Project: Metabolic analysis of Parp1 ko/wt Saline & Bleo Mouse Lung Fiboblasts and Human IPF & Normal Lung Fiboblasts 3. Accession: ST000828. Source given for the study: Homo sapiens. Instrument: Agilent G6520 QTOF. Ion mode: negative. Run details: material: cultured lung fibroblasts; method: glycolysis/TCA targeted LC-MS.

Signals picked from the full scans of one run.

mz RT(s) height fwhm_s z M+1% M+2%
269.242 542 8.5e2 16 - - -
187.095 542 6.7e2 17 - - -
197.061 542 6.1e2 8 - - -
135.032 543 1.7e3 44 - - -
143.107 543 1.5e3 61 - - -
284.269 543 1.2e3 9 - - -
248.041 544 1.0e3 31 - - -
262.068 544 8.7e2 19 - - -
325.020 545 1.3e3 21 - - -
173.112 545 8.1e2 6 - - -
345.088 545 7.8e2 19 - - -
276.048 545 6.3e2 23 - - -
469.944 545 6.1e2 20 - - -
274.054 546 9.3e2 15 - - -
235.178 546 8.4e2 11 - - -
941.002 547 8.4e2 50 - - -
183.005 547 8.1e2 32 - - -
223.019 547 7.6e2 5 - - -
387.017 547 7.0e2 5 - - -
211.062 547 6.3e2 10 - - -
305.036 549 1.3e3 9 - - -
172.097 550 1.8e3 22 - - -
163.040 550 1.8e3 31 - - -
238.024 550 1.1e3 22 - - -
117.055 550 1.0e3 22 - - -
158.082 551 1.2e3 33 - - -
177.041 551 1.2e3 37 - - -
279.231 551 6.4e2 13 - - -
417.070 551 6.3e2 15 - - -
347.003 552 9.8e2 7 - - -
202.050 552 6.2e2 33 - - -
274.049 553 6.6e2 5 - - -
994.028 553 6.4e2 83 - - -
265.138 553 5.9e2 9 - - -
136.890 553 5.8e2 30 - - -
179.054 554 7.4e2 23 - - -
176.988 554 7.2e2 37 - - -
603.956 554 6.4e2 39 - - -
92.927 554 6.0e2 19 - - -
897.010 555 6.3e2 8 - - -
1046.004 555 6.2e2 20 - - -
171.103 556 9.3e2 4 - - -
271.086 556 7.5e2 10 - - -
195.033 556 6.1e2 14 - - -
284.267 557 1.6e3 138 - - -
199.170 559 6.8e2 27 - - -
215.034 560 8.5e2 19 - - -
286.098 560 6.4e2 7 - - -
293.175 560 5.9e2 8 - - -
269.247 561 9.1e2 65 - - -
392.086 563 6.5e2 10 - - -
181.002 563 6.3e2 34 - - -
253.217 566 1.1e3 52 - - -
131.073 566 7.4e2 26 - - -
418.001 566 6.5e2 11 - - -
157.085 566 5.7e2 14 - - -
171.101 567 9.2e2 11 - - -
220.066 567 9.1e2 14 - - -
275.104 567 7.5e2 16 - - -
286.974 568 1.2e3 11 - - -
242.179 568 9.8e2 13 - - -
1007.990 568 7.7e2 7 - - -
543.012 568 6.7e2 28 - - -
1046.004 568 6.0e2 70 - - -
628.176 568 5.7e2 16 - - -
299.004 569 1.1e3 25 - - -
273.000 569 1.0e3 28 - - -
223.017 569 7.7e2 9 - - -
273.130 569 7.3e2 6 - - -
874.094 571 1.8e3 15 1 27 38
220.062 571 9.7e2 12 - - -
626.062 571 7.3e2 18 - - -
286.977 572 1.3e3 29 - - -
771.060 572 1.2e3 17 - - -
537.004 572 5.9e2 23 - - -
374.038 574 1.1e3 17 - - -
728.994 574 1.0e3 62 - - -
352.121 574 7.4e2 21 - - -
211.064 574 6.7e2 14 - - -
251.019 575 1.6e3 20 - - -
978.976 575 9.6e2 19 - - -
305.022 575 9.1e2 14 - - -
646.045 575 8.3e2 20 - - -
116.070 575 8.1e2 6 - - -
223.023 575 7.1e2 8 - - -
999.078 575 7.0e2 9 - - -
357.927 575 6.5e2 8 - - -
187.104 576 9.2e2 22 - - -
250.025 577 1.2e3 11 - - -
116.971 577 1.1e3 40 - - -
269.245 577 8.3e2 23 - - -
281.247 578 1.7e3 115 - - -
79.957 578 1.6e3 28 - - -
173.116 578 9.4e2 22 - - -
113.021 578 8.1e2 16 - - -
249.973 578 6.8e2 15 - - -
347.013 580 7.7e2 13 - - -
208.071 581 1.1e3 48 - - -
179.054 581 6.9e2 25 - - -
787.541 583 6.8e2 8 - - -
164.069 583 5.8e2 21 - - -
235.179 584 9.2e2 34 - - -
167.024 584 8.6e2 7 - - -
183.962 584 7.6e2 44 - - -
263.056 584 7.6e2 12 - - -
136.890 584 6.9e2 14 - - -
117.055 585 1.4e3 23 - - -
241.118 585 1.2e3 20 - - -
174.085 587 9.2e2 7 - - -
188.093 587 7.7e2 10 - - -
1008.002 588 6.9e2 29 - - -
214.144 590 1.5e3 20 - - -
1005.976 590 8.3e2 34 - - -
178.047 591 1.0e3 6 - - -
369.227 591 8.0e2 21 - - -
208.935 591 5.9e2 10 - - -
263.058 592 6.8e2 10 - - -
274.053 592 5.9e2 6 - - -
176.985 592 5.9e2 13 - - -
222.044 593 1.6e3 22 - - -
117.052 593 1.0e3 7 - - -
259.091 593 6.5e2 13 - - -
200.054 594 7.7e2 9 - - -
271.078 594 7.6e2 17 - - -
208.932 594 6.8e2 13 - - -
305.019 595 9.9e2 34 - - -
330.119 595 6.6e2 26 - - -
154.944 595 6.0e2 23 - - -
715.971 595 5.8e2 17 - - -
199.167 596 6.9e2 12 - - -
131.082 597 1.4e3 33 - - -
116.072 598 9.8e2 38 - - -
196.028 599 1.4e3 18 - - -
174.991 600 8.9e2 22 - - -
200.052 600 7.2e2 14 - - -
1008.024 601 1.2e3 24 - - -
227.064 601 1.2e3 10 - - -
279.230 601 6.6e2 29 - - -
292.057 602 1.5e3 39 - - -
857.975 602 1.3e3 31 1 20 -
218.992 602 6.6e2 12 - - -
812.535 602 6.4e2 9 - - -
215.026 603 1.7e3 25 - - -
174.087 603 1.6e3 28 - - -
248.040 604 6.8e2 16 - - -
1080.009 605 6.2e2 88 - - -
286.101 607 1.5e3 27 - - -
187.106 607 7.2e2 20 - - -
271.086 607 6.0e2 10 - - -
319.027 608 8.4e2 16 - - -
171.103 608 7.9e2 16 - - -
223.024 608 7.1e2 14 - - -
176.042 609 1.3e3 18 - - -
245.093 609 6.6e2 26 - - -
299.004 610 8.5e2 28 - - -
269.241 610 8.4e2 9 - - -
187.101 610 6.8e2 10 - - -
387.021 610 6.0e2 9 - - -
253.216 612 1.0e3 40 - - -
812.542 612 6.5e2 26 - - -
329.088 614 1.1e3 14 - - -
204.065 614 7.0e2 12 - - -
284.264 615 1.2e3 7 - - -
167.043 615 1.0e3 34 - - -
199.165 615 7.1e2 8 - - -
223.024 615 6.4e2 6 - - -
267.077 617 7.0e2 7 - - -
127.153 618 9.2e2 35 - - -
218.994 618 7.7e2 24 - - -
838.555 618 5.9e2 22 - - -
983.996 619 1.2e3 18 - - -
115.039 619 1.1e3 35 - - -
203.096 619 7.4e2 17 - - -
177.037 620 6.5e2 14 - - -
217.119 622 1.2e3 34 - - -
284.267 622 1.1e3 35 - - -
329.090 623 1.1e3 10 - - -
84.045 623 5.9e2 13 - - -
357.132 624 9.0e2 26 - - -
146.175 624 6.3e2 9 - - -
187.100 624 6.3e2 20 - - -
235.180 624 6.1e2 5 - - -
984.009 626 1.1e3 11 - - -
319.025 626 1.0e3 33 - - -
908.056 627 1.4e3 7 - - -
299.001 628 9.9e2 17 - - -
183.030 628 8.5e2 10 - - -
249.971 628 5.8e2 19 - - -
208.071 629 8.6e2 21 - - -
982.393 629 6.6e2 8 - - -
365.134 630 1.3e3 32 1 39 -
146.173 630 6.2e2 11 - - -
325.015 632 6.5e2 30 - - -
264.104 632 6.1e2 12 - - -
253.219 634 6.3e2 10 - - -
227.199 635 1.0e3 10 - - -
305.023 635 6.7e2 16 - - -
1007.996 635 6.6e2 14 - - -
136.890 635 5.9e2 12 - - -
227.102 638 1.4e3 15 - - -
313.115 638 7.6e2 9 - - -
264.110 638 6.6e2 6 - - -
332.057 639 6.9e2 18 - - -
227.201 641 9.9e2 24 - - -
327.018 641 9.6e2 5 - - -
235.179 641 7.2e2 13 - - -
293.177 641 5.9e2 37 - - -
1007.984 641 5.9e2 11 - - -
205.020 642 9.7e2 6 - - -
223.030 642 7.3e2 4 - - -
693.969 643 8.4e2 39 - - -
267.074 643 6.8e2 23 - - -
129.087 643 6.0e2 14 - - -
339.031 644 1.0e3 17 - - -
264.108 644 9.2e2 18 - - -
116.072 644 5.8e2 37 - - -
328.153 645 1.4e3 8 - - -
154.946 645 7.0e2 25 - - -
328.149 646 1.6e3 17 1 31 -
176.040 646 9.5e2 29 - - -
364.123 646 8.6e2 15 - - -
192.958 646 5.7e2 6 - - -
274.052 647 1.5e3 24 - - -
215.035 647 1.5e3 15 - - -
325.018 647 1.3e3 22 - - -
1176.234 647 8.1e2 133 - - -
319.039 647 6.8e2 10 - - -
187.062 647 6.2e2 5 - - -
283.069 647 6.1e2 9 - - -
423.094 647 5.8e2 10 - - -
339.036 648 1.2e3 12 - - -
388.133 648 6.3e2 19 - - -
984.001 649 1.4e3 55 - - -
345.089 649 1.0e3 26 - - -
210.932 649 8.2e2 22 - - -
258.923 649 7.5e2 4 - - -
126.004 649 6.3e2 7 - - -
1080.009 649 5.8e2 46 - - -
208.934 650 1.8e3 16 - - -
183.032 650 1.7e3 16 - - -
470.252 650 8.1e2 16 - - -
373.204 650 7.0e2 8 - - -
262.058 650 6.8e2 14 - - -
263.053 652 1.7e3 25 - - -
304.096 653 1.3e3 13 - - -
129.052 653 7.5e2 18 - - -
1007.994 653 7.1e2 19 - - -
174.990 653 6.3e2 16 - - -
1005.968 654 1.2e3 116 - - -
203.098 654 8.0e2 18 - - -
195.033 654 7.4e2 10 - - -
364.912 654 7.0e2 8 - - -
217.114 655 1.2e3 14 - - -
286.934 655 9.9e2 14 - - -
160.061 655 8.2e2 11 - - -
323.097 655 8.0e2 9 - - -
978.977 655 7.6e2 34 - - -
121.033 655 7.4e2 7 - - -
994.029 655 6.0e2 23 - - -
220.065 656 1.0e3 15 - - -
280.977 656 9.9e2 19 - - -
402.965 656 9.6e2 8 - - -
308.086 656 9.6e2 12 - - -
304.944 656 7.6e2 4 - - -
300.033 657 1.4e3 7 - - -
236.059 657 1.3e3 13 - - -
217.065 657 9.1e2 5 - - -
535.170 658 6.8e2 11 - - -
276.051 658 6.0e2 22 - - -
217.109 660 6.7e2 19 - - -
284.264 661 9.6e2 15 - - -
114.021 662 1.5e3 19 - - -
130.049 662 1.1e3 13 - - -
419.085 662 9.8e2 14 - - -
287.988 662 9.1e2 13 - - -
192.997 662 7.8e2 17 - - -
201.042 663 1.8e3 7 - - -
205.017 663 1.6e3 20 - - -
212.019 663 1.0e3 37 - - -
216.063 663 1.0e3 6 - - -
194.993 663 8.8e2 14 - - -
113.034 664 1.7e3 21 - - -
89.024 664 1.6e3 16 - - -
171.026 664 1.6e3 11 - - -
269.978 664 7.6e2 19 - - -
189.002 664 6.0e2 9 - - -
146.981 665 1.3e3 14 - - -
910.025 665 1.1e3 15 - - -
121.031 665 9.3e2 89 - - -
405.068 666 1.5e3 16 - - -
140.011 667 1.5e3 17 - - -
415.073 667 6.4e2 8 - - -
116.069 668 8.0e2 12 - - -
570.279 669 5.9e2 17 - - -
316.063 669 5.8e2 7 - - -
272.005 670 1.4e3 23 - - -
274.050 670 9.0e2 8 - - -
208.937 671 8.0e2 13 - - -
399.188 671 7.8e2 15 - - -
204.087 671 7.0e2 11 - - -
258.919 671 6.0e2 22 - - -
129.092 672 6.7e2 11 - - -
197.807 672 6.6e2 65 - - -
199.169 672 6.6e2 10 - - -
305.023 672 6.2e2 18 - - -
203.019 674 1.1e3 20 - - -
176.042 674 1.0e3 4 - - -
248.042 674 9.2e2 9 - - -
417.069 674 7.8e2 11 - - -
866.004 674 7.4e2 22 - - -
136.891 675 6.2e2 41 - - -
116.034 675 5.7e2 15 - - -
261.057 676 1.8e3 22 1 21 -
522.281 677 1.4e3 16 - - -
210.931 677 6.5e2 10 - - -
143.104 678 1.0e3 12 - - -
208.933 678 9.8e2 28 - - -
126.018 678 9.8e2 15 - - -
164.038 678 6.0e2 18 - - -
176.044 680 9.8e2 20 - - -
235.178 680 8.4e2 14 - - -
978.976 681 6.6e2 74 - - -
171.099 682 9.1e2 24 - - -
199.071 684 1.7e3 14 - - -
216.086 684 7.7e2 19 - - -
274.055 684 6.1e2 5 - - -
134.894 685 1.7e3 84 - - -
212.022 685 9.8e2 20 - - -
728.999 685 6.8e2 34 - - -
298.998 686 7.2e2 6 - - -
452.175 686 6.9e2 16 - - -
208.069 687 8.2e2 29 - - -
276.054 687 6.6e2 7 - - -
438.162 689 1.5e3 16 - - -
193.052 689 1.4e3 87 - - -
426.157 689 6.6e2 13 - - -
235.175 689 6.6e2 4 - - -
88.040 690 1.3e3 16 - - -
241.217 690 1.0e3 16 - - -
755.982 692 9.3e2 109 - - -
174.989 692 8.0e2 10 - - -
276.059 692 7.1e2 9 - - -
347.144 693 1.2e3 12 - - -
249.976 693 6.0e2 13 - - -
279.059 694 1.2e3 12 - - -
1042.034 695 1.2e3 11 - - -
693.968 695 6.3e2 37 - - -
248.042 695 6.0e2 12 - - -
257.079 696 8.8e2 14 - - -
199.169 696 6.0e2 25 - - -
340.106 697 1.7e3 19 - - -
984.001 697 1.2e3 24 - - -
253.216 697 9.4e2 30 - - -
1007.990 697 6.9e2 27 - - -
1080.014 697 6.2e2 13 - - -
210.037 697 5.8e2 9 - - -
302.001 698 9.3e2 10 - - -
152.997 698 7.4e2 11 - - -
279.232 698 5.8e2 16 - - -
1176.228 699 6.2e2 5 1 55 -
301.998 700 9.8e2 13 - - -
187.991 701 1.1e3 18 - - -
235.178 701 6.0e2 13 - - -
728.991 701 5.8e2 16 - - -
129.088 703 1.0e3 12 - - -
426.161 703 5.9e2 16 - - -
176.049 704 1.3e3 9 - - -
204.086 704 1.3e3 16 - - -
755.987 704 8.8e2 9 - - -
982.310 705 6.9e2 10 - - -
248.044 706 8.1e2 13 - - -
301.055 707 1.1e3 14 - - -
263.049 707 5.8e2 16 - - -
74.025 708 1.3e3 15 - - -
147.050 708 1.0e3 11 - - -
171.101 709 7.6e2 14 - - -
116.035 710 1.7e3 16 - - -
241.220 710 1.1e3 12 - - -
274.052 710 8.8e2 36 - - -
195.810 711 6.8e2 24 - - -
263.052 711 6.0e2 15 - - -
208.069 712 7.5e2 10 - - -
136.891 712 7.0e2 25 - - -
1176.236 715 7.6e2 66 - - -
269.248 715 6.3e2 32 - - -
236.061 717 1.2e3 8 - - -
203.064 717 1.1e3 9 - - -
188.075 718 1.5e3 18 - - -
219.102 718 1.1e3 14 - - -
279.231 718 7.3e2 7 - - -
171.098 719 7.0e2 6 - - -
181.005 720 6.2e2 10 - - -
286.911 721 9.5e2 28 - - -
136.890 723 7.7e2 12 - - -
208.029 724 1.3e3 12 - - -
210.931 724 8.8e2 23 - - -
1007.995 724 6.8e2 38 - - -
125.070 724 6.1e2 14 - - -
245.031 725 5.9e2 7 - - -
177.038 725 5.7e2 17 - - -
